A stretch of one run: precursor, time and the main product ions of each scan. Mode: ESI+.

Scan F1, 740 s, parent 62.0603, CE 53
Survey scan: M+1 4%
62.0603 100
57.7515 4

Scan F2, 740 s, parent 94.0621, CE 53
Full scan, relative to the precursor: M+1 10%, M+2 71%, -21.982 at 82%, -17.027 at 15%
52.0185 100
67.0420 49
66.7363 47
65.3189 45
66.0339 44
50.5324 42

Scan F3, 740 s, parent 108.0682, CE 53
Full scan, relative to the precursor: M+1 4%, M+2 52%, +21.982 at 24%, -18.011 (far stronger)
62.9999 100
104.0154 75
67.0419 69

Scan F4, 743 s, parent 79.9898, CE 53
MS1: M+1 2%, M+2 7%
55.7646 100
74.9533 96
75.2196 90

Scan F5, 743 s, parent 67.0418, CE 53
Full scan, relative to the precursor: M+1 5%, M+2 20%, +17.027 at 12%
51.9676 100

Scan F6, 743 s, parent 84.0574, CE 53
56.0497 100
70.2471 94
71.4592 86

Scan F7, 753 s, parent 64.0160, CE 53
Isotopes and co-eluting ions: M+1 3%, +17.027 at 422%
64.0184 100
59.3326 29
60.1829 28
52.8773 26

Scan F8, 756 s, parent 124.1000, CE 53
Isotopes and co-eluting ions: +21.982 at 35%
77.0913 100
59.0680 33
92.0022 14
102.0895 4

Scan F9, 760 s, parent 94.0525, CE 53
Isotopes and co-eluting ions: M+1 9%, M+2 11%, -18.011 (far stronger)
52.0187 100
79.7838 71
79.4693 64
60.7402 51

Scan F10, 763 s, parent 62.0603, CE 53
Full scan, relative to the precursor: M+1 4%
62.0604 100
54.7148 5
50.9410 5

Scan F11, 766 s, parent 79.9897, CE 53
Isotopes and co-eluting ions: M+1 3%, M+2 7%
77.3666 100
71.3855 95

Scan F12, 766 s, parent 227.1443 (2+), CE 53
114.0663 100
86.0965 19
110.0716 10
156.0768 8
93.0448 3
69.0701 3
86.0714 3

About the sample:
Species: Mus musculus
Acquired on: Thermo Q Exactive Orbitrap
Study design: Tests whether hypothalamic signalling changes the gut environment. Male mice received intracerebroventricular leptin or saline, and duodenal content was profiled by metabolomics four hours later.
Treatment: vehicle (saline)
Time: 4 h after injection
Material: duodenum intestinal content
Sample: treatment group: Vehicle; sample source: Intestinal content
Data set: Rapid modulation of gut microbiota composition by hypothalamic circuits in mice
